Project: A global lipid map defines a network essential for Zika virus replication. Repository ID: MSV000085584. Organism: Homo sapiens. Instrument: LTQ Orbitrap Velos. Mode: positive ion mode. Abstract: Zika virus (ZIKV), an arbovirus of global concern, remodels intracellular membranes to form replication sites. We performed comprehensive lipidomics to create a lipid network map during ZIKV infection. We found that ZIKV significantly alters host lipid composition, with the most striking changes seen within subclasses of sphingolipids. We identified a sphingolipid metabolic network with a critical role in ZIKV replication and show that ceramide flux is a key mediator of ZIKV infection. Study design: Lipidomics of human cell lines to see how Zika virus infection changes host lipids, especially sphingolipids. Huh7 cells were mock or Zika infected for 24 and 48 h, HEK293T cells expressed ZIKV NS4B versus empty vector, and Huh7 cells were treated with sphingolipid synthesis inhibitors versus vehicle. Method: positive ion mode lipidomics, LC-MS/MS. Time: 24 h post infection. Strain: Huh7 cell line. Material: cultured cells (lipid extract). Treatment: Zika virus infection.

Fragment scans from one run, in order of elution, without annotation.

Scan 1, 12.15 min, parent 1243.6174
ms2 = {566.2365: 4, 621.3367: 62, 622.3563: 100, 623.3714: 51}

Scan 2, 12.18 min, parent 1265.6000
ms2 = {643.3003: 59, 644.2854: 100, 645.2773: 59}

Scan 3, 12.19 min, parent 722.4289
ms2 = {255.0845: 7, 271.1202: 7, 285.1060: 11, 309.3210: 12, 387.3693: 11, 405.0527: 9, 409.4180: 6, 423.4763: 8, 457.1716: 11, 461.3430: 14, 470.3098: 12, 539.3958: 17, 569.1810: 8, 579.3622: 11, 598.4570: 7, 615.6757: 14, 619.6862: 10, 621.3552: 93, 637.2943: 34, 638.2139: 7, 640.9958: 37, 643.3407: 5, 658.6832: 15, 659.4120: 15, 662.2816: 5, 663.6409: 13, 665.2579: 18, 667.3514: 14, 676.1543: 8, 680.2256: 4, 687.5961: 10, 699.2621: 5, 704.6110: 12, 705.4875: 100}

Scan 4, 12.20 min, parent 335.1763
ms2 = {193.2167: 5, 205.1129: 4, 213.2477: 8, 223.0829: 25, 243.1659: 59, 271.3030: 28, 277.1804: 8, 279.1227: 100, 281.2333: 7, 305.2578: 5}

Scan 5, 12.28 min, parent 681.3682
ms2 = {266.1124: 6, 316.9710: 9, 381.4628: 12, 399.2825: 15, 426.3753: 13, 475.2007: 8, 481.3711: 15, 499.0413: 15, 509.2369: 5, 538.3422: 100, 541.3021: 10, 552.8145: 10, 561.5599: 7, 567.2090: 11, 573.1060: 5, 575.6011: 20, 577.2428: 24, 596.0916: 25, 596.7708: 9, 597.9921: 16, 599.1411: 54, 613.2068: 10, 621.0599: 81, 622.2548: 88, 624.0499: 17, 635.3837: 10, 636.9862: 15, 639.2993: 22, 646.6168: 5, 650.3949: 6, 663.5787: 16, 664.7228: 9}

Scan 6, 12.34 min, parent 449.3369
ms2 = {128.9535: 100, 147.0661: 6}

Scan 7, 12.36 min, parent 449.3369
ms2 = {129.0173: 17, 223.1574: 13, 243.2707: 6, 255.2104: 7, 269.0297: 8, 282.1982: 8, 290.0566: 29, 290.9788: 14, 297.2816: 8, 305.0256: 6, 308.2174: 7, 309.3270: 8, 344.1518: 6, 351.9529: 11, 357.2779: 6, 363.9136: 29, 365.1087: 28, 367.0566: 39, 368.0508: 12, 375.4464: 7, 382.3822: 22, 389.3076: 23, 390.1267: 14, 391.3321: 20, 392.6666: 16, 393.4573: 9, 394.2284: 8, 405.4550: 15, 414.4148: 7, 416.1916: 6, 422.8286: 9, 426.3633: 6, 431.3813: 100, 432.3400: 22, 433.2313: 10, 435.4528: 8}

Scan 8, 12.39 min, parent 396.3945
ms2 = {128.8483: 16, 141.0052: 10, 150.1625: 5, 161.1896: 44, 189.0956: 9, 210.1724: 6, 221.1855: 11, 223.1042: 66, 241.0414: 34, 246.1499: 7, 267.2495: 13, 271.2011: 20, 279.2533: 16, 285.1830: 10, 296.3521: 22, 299.1543: 12, 310.8913: 21, 311.9413: 50, 315.0241: 14, 319.2251: 10, 329.1915: 11, 331.2989: 8, 333.3507: 23, 336.2952: 29, 337.3051: 54, 338.1039: 14, 339.0036: 29, 348.1166: 23, 353.2818: 10, 355.9427: 9, 368.3572: 14, 370.1792: 6, 373.1082: 10, 378.3870: 31, 379.3813: 100, 380.2914: 18}

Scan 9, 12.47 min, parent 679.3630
ms2 = {177.0874: 18, 221.0976: 12, 289.1790: 13, 331.1932: 11, 335.3433: 17, 354.4230: 6, 423.3564: 10, 465.1808: 20, 479.5696: 11, 520.6881: 7, 534.1394: 8, 543.3683: 8, 548.5223: 27, 580.2214: 8, 583.0193: 7, 592.3552: 9, 594.0218: 35, 595.2166: 25, 597.1155: 41, 597.8995: 7, 606.4473: 6, 608.1672: 11, 613.4771: 9, 617.4949: 6, 619.4630: 15, 621.2543: 80, 623.3200: 8, 630.9167: 6, 636.1642: 16, 637.3235: 18, 641.4744: 10, 644.5125: 12, 650.5901: 16, 661.4294: 91, 662.4851: 100, 670.8162: 28}

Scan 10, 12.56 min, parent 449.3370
ms2 = {86.0301: 9, 129.0314: 15, 133.0664: 17, 141.1552: 12, 143.1839: 8, 149.0599: 9, 191.2462: 7, 240.0143: 11, 279.2226: 7, 282.2971: 8, 290.1690: 22, 291.0874: 15, 299.2044: 19, 305.9710: 15, 309.2831: 12, 323.1254: 9, 325.3230: 7, 338.2513: 8, 363.0036: 15, 364.0996: 16, 364.9761: 38, 367.0981: 54, 367.9070: 8, 371.2544: 9, 381.1270: 7, 391.1315: 81, 392.3456: 22, 393.2872: 10, 403.4167: 10, 406.0294: 9, 407.2417: 12, 411.3737: 20, 413.2852: 9, 414.0978: 9, 431.4312: 100, 432.4931: 47}

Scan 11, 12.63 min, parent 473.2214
ms2 = {117.0098: 9, 128.9534: 8, 147.0205: 16, 147.1169: 4, 165.0311: 13, 210.9918: 5, 229.0021: 10, 305.0338: 7, 305.1300: 4, 357.1467: 10, 361.0956: 18, 361.1922: 61, 387.1479: 3, 417.1586: 77, 417.2536: 28, 473.2202: 100}

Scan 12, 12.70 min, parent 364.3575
ms2 = {83.1085: 6, 100.1358: 82, 135.0935: 5, 149.1753: 5, 168.1294: 4, 182.1753: 8, 196.1956: 12, 210.2118: 12, 224.2041: 10, 238.2361: 11, 247.2572: 35, 252.2440: 11, 265.2840: 22, 266.2825: 11, 280.3091: 11, 282.2897: 100, 294.3043: 11, 308.3319: 15, 322.3980: 5}

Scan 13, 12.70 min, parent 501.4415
ms2 = {128.9536: 100, 145.9149: 30, 170.8728: 32, 201.1806: 28, 263.1350: 31, 343.1342: 62, 409.0913: 29}

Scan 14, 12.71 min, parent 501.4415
ms2 = {222.1300: 7, 231.0820: 6, 241.0511: 11, 262.2685: 10, 263.2480: 11, 323.2983: 7, 334.3383: 16, 336.8654: 16, 343.1877: 27, 345.0855: 10, 359.1093: 7, 360.9967: 9, 364.9671: 7, 370.1375: 10, 371.2583: 9, 394.8538: 6, 413.2280: 10, 416.1212: 20, 417.0566: 61, 419.0985: 15, 421.1043: 11, 427.3943: 8, 429.3928: 12, 433.4281: 14, 438.1085: 10, 441.3046: 52, 443.3583: 100, 445.2696: 17, 455.3345: 7, 456.3421: 10, 457.2319: 19, 459.4583: 8, 466.3660: 11, 482.6661: 24, 483.4360: 84, 484.3387: 31}

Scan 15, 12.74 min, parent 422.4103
ms2 = {192.0957: 5, 200.2396: 9, 221.1624: 9, 243.1869: 10, 244.2478: 11, 255.2766: 11, 269.3118: 18, 296.9929: 10, 301.2593: 21, 307.0944: 10, 336.1773: 21, 337.2346: 81, 338.2082: 15, 339.9454: 30, 341.0161: 37, 352.3241: 28, 355.1718: 11, 357.3134: 5, 359.3421: 23, 359.9730: 20, 363.2680: 100, 364.3734: 24, 365.3267: 25, 367.2169: 18, 377.4643: 12, 378.7253: 6, 379.3452: 12, 381.4008: 10, 388.3412: 11, 390.3428: 12, 392.2621: 13, 394.4583: 12, 405.3477: 39, 411.9436: 7}

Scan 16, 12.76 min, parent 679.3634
ms2 = {288.1728: 5, 291.3445: 7, 344.1753: 8, 411.2513: 6, 422.4190: 4, 425.1392: 8, 442.2946: 5, 449.4429: 5, 476.3394: 5, 517.2193: 8, 521.2259: 7, 536.4327: 11, 553.4185: 7, 562.9976: 4, 573.6274: 7, 579.1014: 9, 581.7109: 7, 591.8904: 7, 594.2526: 11, 595.1420: 12, 597.2806: 18, 598.1089: 8, 617.1980: 9, 618.5192: 8, 619.4584: 10, 620.3692: 6, 621.5515: 47, 622.3380: 11, 623.1605: 9, 635.3218: 16, 639.0607: 5, 643.3459: 6, 647.6670: 6, 661.3761: 72, 662.4587: 100, 668.0842: 16}

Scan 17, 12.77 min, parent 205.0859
ms2 = {133.1702: 6, 136.9319: 6, 153.1198: 7, 159.9976: 13, 161.9131: 8, 164.9203: 66, 178.9604: 26, 205.0878: 100}

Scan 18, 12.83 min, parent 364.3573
ms2 = {100.0893: 96, 121.0152: 4, 149.1702: 5, 163.2024: 5, 168.1553: 10, 177.1646: 5, 182.2196: 9, 196.1274: 15, 210.2130: 19, 224.1128: 13, 238.1814: 11, 247.2102: 40, 252.2000: 14, 265.2106: 21, 266.2115: 17, 280.2274: 14, 282.2519: 100, 294.2438: 18, 308.2572: 14, 322.3473: 4}

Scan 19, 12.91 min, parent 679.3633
ms2 = {184.1280: 6, 265.2886: 10, 268.1175: 10, 292.1172: 5, 305.8964: 5, 365.2633: 9, 401.1513: 9, 425.3386: 5, 436.2626: 8, 437.3622: 5, 453.3955: 8, 479.7205: 8, 491.2871: 8, 515.0005: 5, 539.0883: 5, 560.4654: 6, 572.8400: 5, 574.1024: 14, 594.1028: 37, 594.9056: 30, 595.9586: 8, 597.1726: 19, 597.9992: 25, 611.0256: 12, 613.2423: 5, 616.1004: 7, 620.1971: 13, 621.2763: 21, 623.1601: 6, 635.1292: 5, 647.4634: 7, 660.7830: 15, 661.5499: 54, 662.4493: 100, 668.1483: 12, 670.9235: 12}

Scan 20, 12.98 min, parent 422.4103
ms2 = {155.1250: 46, 185.2072: 13, 205.1129: 24, 233.1443: 12, 251.1126: 15, 257.1346: 19, 269.1590: 13, 277.1323: 16, 284.3484: 20, 287.0585: 13, 317.3537: 23, 321.1728: 48, 335.3160: 27, 336.0552: 12, 337.0994: 93, 337.9549: 22, 340.1057: 27, 341.0869: 42, 348.3481: 18, 359.9608: 13, 363.3081: 67, 364.1309: 35, 365.2097: 61, 366.3573: 26, 367.3396: 87, 377.2631: 22, 378.2281: 45, 378.8738: 14, 380.3072: 14, 381.3272: 56, 381.9710: 12, 386.4613: 16, 395.4624: 58, 399.3620: 12, 404.3239: 100, 406.4635: 17}

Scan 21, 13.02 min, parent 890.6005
ms2 = {273.2301: 10, 405.7747: 12, 485.2880: 11, 487.4308: 17, 488.2587: 32, 505.2990: 14, 509.3225: 20, 510.3254: 24, 593.5677: 13, 663.0894: 10, 686.0025: 11, 696.5426: 14, 705.2275: 10, 706.4280: 10, 726.4471: 9, 746.4528: 12, 747.2307: 10, 786.6282: 25, 787.7829: 12, 802.3847: 15, 803.4382: 11, 805.1270: 100, 806.1945: 24, 808.5700: 29, 809.4840: 53, 830.0538: 11, 831.2135: 16, 832.3636: 36, 834.7928: 25, 840.1326: 27, 846.0879: 12, 847.0189: 12, 849.3126: 31, 865.4388: 13, 869.0339: 12, 872.2280: 18}

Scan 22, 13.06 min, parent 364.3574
ms2 = {86.0984: 5, 100.1175: 86, 135.0709: 12, 149.1187: 5, 163.1618: 5, 168.1802: 7, 196.2178: 14, 210.2293: 15, 224.2352: 14, 238.2235: 14, 252.2897: 10, 265.2689: 24, 266.2762: 12, 280.3087: 12, 282.2962: 100, 294.2966: 14, 308.3294: 13}

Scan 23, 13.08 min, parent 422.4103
ms2 = {120.0198: 18, 128.9537: 100, 139.1346: 20, 231.7487: 23, 337.1710: 19, 340.8819: 38, 377.8981: 17}

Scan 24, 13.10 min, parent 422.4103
ms2 = {95.1126: 9, 129.1080: 7, 133.0687: 9, 140.1607: 9, 153.0698: 11, 155.1767: 13, 197.0880: 8, 252.9246: 7, 256.2728: 7, 281.1189: 7, 316.9977: 11, 324.1684: 11, 335.3231: 8, 337.1042: 32, 337.9416: 25, 338.9889: 24, 340.3076: 23, 341.0940: 23, 345.3709: 7, 348.2516: 8, 355.0890: 27, 358.9763: 7, 360.9836: 9, 362.2262: 16, 362.9067: 15, 363.9969: 28, 365.1110: 25, 378.0108: 10, 378.9357: 16, 381.3279: 15, 387.3795: 9, 390.3262: 7, 396.6989: 29, 404.3791: 100, 405.3841: 82, 406.3601: 14}

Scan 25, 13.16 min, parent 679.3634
ms2 = {177.9409: 6, 292.1933: 6, 294.8408: 5, 299.2371: 4, 323.9952: 5, 334.2079: 5, 343.0183: 7, 353.1411: 10, 495.2698: 5, 515.8881: 7, 533.2703: 5, 536.4957: 5, 537.4492: 12, 553.5032: 5, 583.3882: 4, 586.4641: 4, 594.2096: 62, 595.1418: 24, 596.0206: 5, 597.0668: 45, 598.5040: 4, 615.8453: 4, 618.0479: 6, 619.4190: 16, 621.2593: 20, 622.1335: 9, 623.5303: 4, 635.2965: 12, 644.2513: 6, 649.7957: 8, 652.0402: 4, 661.1200: 29, 661.8793: 25, 662.5445: 100, 670.6800: 16, 674.0057: 7}

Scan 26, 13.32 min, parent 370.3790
ms2 = {87.0138: 16, 113.0946: 13, 114.0714: 8, 128.8987: 16, 161.0125: 14, 185.1040: 9, 204.1902: 10, 224.8665: 9, 227.1088: 24, 243.0618: 26, 257.1830: 11, 265.0635: 12, 267.1024: 12, 273.1346: 25, 282.2778: 14, 283.1909: 32, 284.9751: 51, 286.1737: 14, 289.0028: 50, 293.2742: 8, 296.8904: 24, 306.1902: 9, 310.2658: 33, 311.1044: 12, 311.9611: 72, 313.0900: 43, 314.2228: 49, 315.0495: 14, 317.2912: 9, 326.2820: 20, 328.0031: 23, 332.3375: 17, 352.2920: 100, 353.1286: 46, 355.0988: 60, 362.0999: 68}

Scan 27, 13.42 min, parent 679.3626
ms2 = {291.3445: 6, 364.9785: 7, 464.4089: 7, 511.3539: 5, 523.4733: 5, 561.2298: 8, 594.1046: 36, 594.9958: 14, 597.1000: 44, 598.2812: 9, 611.5573: 13, 617.3494: 10, 618.3084: 6, 619.2806: 9, 621.1826: 25, 622.1931: 6, 623.3330: 11, 633.7740: 6, 634.9320: 4, 635.8760: 10, 643.0512: 4, 644.0434: 5, 661.4427: 24, 662.5398: 100}

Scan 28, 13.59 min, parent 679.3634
ms2 = {184.0527: 29, 185.0780: 5, 295.1154: 4, 318.0379: 6, 343.1745: 5, 353.0142: 5, 370.1768: 4, 373.1904: 5, 423.2095: 8, 513.0744: 5, 537.2853: 6, 547.3995: 4, 556.2886: 13, 578.6846: 4, 581.3626: 4, 583.0538: 7, 593.2047: 5, 594.0695: 14, 595.1592: 15, 597.2292: 45, 598.0949: 5, 611.8978: 8, 615.2388: 6, 617.3788: 10, 619.5361: 31, 621.1779: 56, 622.1461: 4, 623.2167: 19, 635.0397: 17, 636.0295: 6, 661.1894: 39, 662.4435: 100}

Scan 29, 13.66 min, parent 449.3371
ms2 = {124.0656: 5, 128.9747: 18, 141.1440: 15, 142.1744: 12, 275.2909: 5, 289.2004: 6, 290.1249: 8, 291.2073: 23, 299.3695: 4, 307.1744: 6, 309.0951: 5, 321.1745: 6, 324.3103: 100, 332.3139: 5, 347.0510: 9, 351.2123: 7, 362.9329: 16, 364.0818: 28, 364.9655: 10, 367.0092: 16, 375.3529: 8, 389.1781: 22, 390.1082: 5, 391.2405: 18, 391.8460: 14, 404.9645: 17, 406.1190: 15, 407.1632: 6, 408.0580: 14, 421.3297: 5, 430.7758: 21, 431.4062: 98, 432.3174: 20, 433.1727: 12, 440.7278: 13}

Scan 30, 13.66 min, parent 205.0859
ms2 = {101.9670: 7, 107.8990: 8, 162.1270: 15, 164.9205: 72, 178.9608: 14, 187.1082: 10, 190.0671: 8, 205.0880: 100}

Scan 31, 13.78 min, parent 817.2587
ms2 = {100.8650: 5, 115.8804: 7, 128.9538: 17, 163.1125: 9, 202.8768: 6, 219.1745: 100, 266.8699: 7, 282.8225: 7, 283.0176: 15, 321.7131: 6, 365.9363: 7, 432.1329: 6, 433.2320: 24, 590.1079: 7, 802.4729: 7}

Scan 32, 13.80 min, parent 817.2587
ms2 = {219.2344: 14, 283.0388: 16, 353.7581: 5, 364.1443: 8, 433.2153: 23, 469.0807: 6, 470.2794: 19, 483.2194: 14, 505.3786: 12, 526.2491: 14, 575.0648: 5, 576.2111: 100, 632.3038: 18, 677.4592: 5, 688.4072: 12, 696.2463: 4, 719.3020: 7, 732.1282: 10, 733.1659: 7, 735.1487: 20, 744.4000: 41, 756.8899: 5, 757.7632: 5, 759.0168: 9, 774.1644: 5, 798.8525: 6, 799.5663: 11}

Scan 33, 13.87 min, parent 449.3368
ms2 = {100.1322: 17, 128.9667: 22, 188.9921: 5, 233.1861: 7, 235.1863: 10, 249.1082: 9, 255.2993: 6, 271.2918: 6, 280.2611: 6, 288.3188: 7, 291.2460: 35, 309.1695: 16, 314.0410: 13, 317.2190: 16, 323.1800: 8, 324.2932: 25, 330.3657: 6, 346.3379: 6, 352.1735: 8, 353.4119: 16, 364.1903: 23, 365.0073: 31, 367.1133: 15, 368.1629: 10, 391.1034: 29, 392.1572: 31, 393.2339: 14, 405.2276: 10, 407.1948: 14, 422.2273: 15, 430.7405: 12, 431.4597: 100, 432.2771: 15, 433.2170: 15, 439.8773: 5, 440.4801: 7}

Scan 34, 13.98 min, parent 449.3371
ms2 = {111.9815: 9, 128.9534: 100, 163.0394: 9, 179.8412: 9, 183.2082: 10, 226.9493: 10, 227.7620: 9, 247.1534: 8, 256.7950: 9, 296.8540: 9, 347.9219: 9}

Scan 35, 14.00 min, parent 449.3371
ms2 = {128.8666: 17, 142.0669: 29, 148.9513: 11, 150.0351: 5, 165.0988: 4, 277.2709: 6, 280.0949: 5, 289.2337: 8, 291.2361: 38, 309.3045: 12, 323.3185: 8, 324.3896: 48, 343.4216: 5, 347.1347: 7, 351.0206: 12, 355.2074: 7, 363.0352: 7, 364.0110: 18, 364.9445: 17, 366.9834: 12, 368.2050: 8, 375.3484: 6, 386.8703: 6, 389.3616: 24, 391.3068: 32, 393.1625: 25, 394.3928: 9, 404.2845: 7, 405.1340: 9, 406.1674: 9, 413.3397: 21, 420.0251: 6, 431.3483: 100, 432.3989: 52, 433.1807: 41, 440.1688: 25}

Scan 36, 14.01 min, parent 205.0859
ms2 = {95.1014: 6, 158.9253: 7, 162.1280: 9, 164.9206: 61, 178.9607: 15, 185.8073: 6, 205.0881: 100}

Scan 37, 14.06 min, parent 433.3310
ms2 = {99.1381: 21, 127.0752: 83, 141.1020: 99, 148.9520: 14, 167.0875: 5, 275.0350: 100, 289.1057: 93, 293.1294: 42, 307.1953: 36, 321.0156: 15, 322.9136: 13, 348.9580: 5, 351.0496: 6, 372.9683: 5, 375.2034: 6, 377.0538: 7, 415.4134: 14, 416.1924: 4}

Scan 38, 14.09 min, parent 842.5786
ms2 = {328.9047: 14, 356.3912: 21, 464.2540: 36, 485.2844: 15, 488.5334: 21, 508.7881: 29, 513.2700: 24, 564.1662: 26, 579.4864: 18, 587.7081: 10, 591.9048: 10, 619.0223: 18, 657.4855: 23, 658.9133: 16, 662.5939: 16, 673.1893: 10, 678.5241: 26, 703.1290: 13, 712.4677: 13, 722.7345: 30, 756.8738: 30, 760.1230: 13, 761.5159: 60, 763.1545: 13, 766.3806: 35, 771.2484: 12, 784.4335: 100, 786.4983: 13, 793.5085: 6, 799.2369: 9, 806.0738: 65, 807.1738: 19, 822.3204: 11, 823.6554: 8, 824.6443: 85}

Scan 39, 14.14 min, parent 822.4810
ms2 = {386.1478: 6, 548.3073: 6, 603.7107: 5, 604.3602: 100, 737.3559: 6, 763.6377: 4, 766.4927: 94, 804.5707: 4}

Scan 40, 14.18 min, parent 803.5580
ms2 = {203.0966: 6, 204.1215: 5, 219.1425: 100, 220.1436: 75, 221.1562: 18, 729.6655: 5, 730.5125: 9, 784.5183: 4, 785.9191: 20, 786.5572: 30}
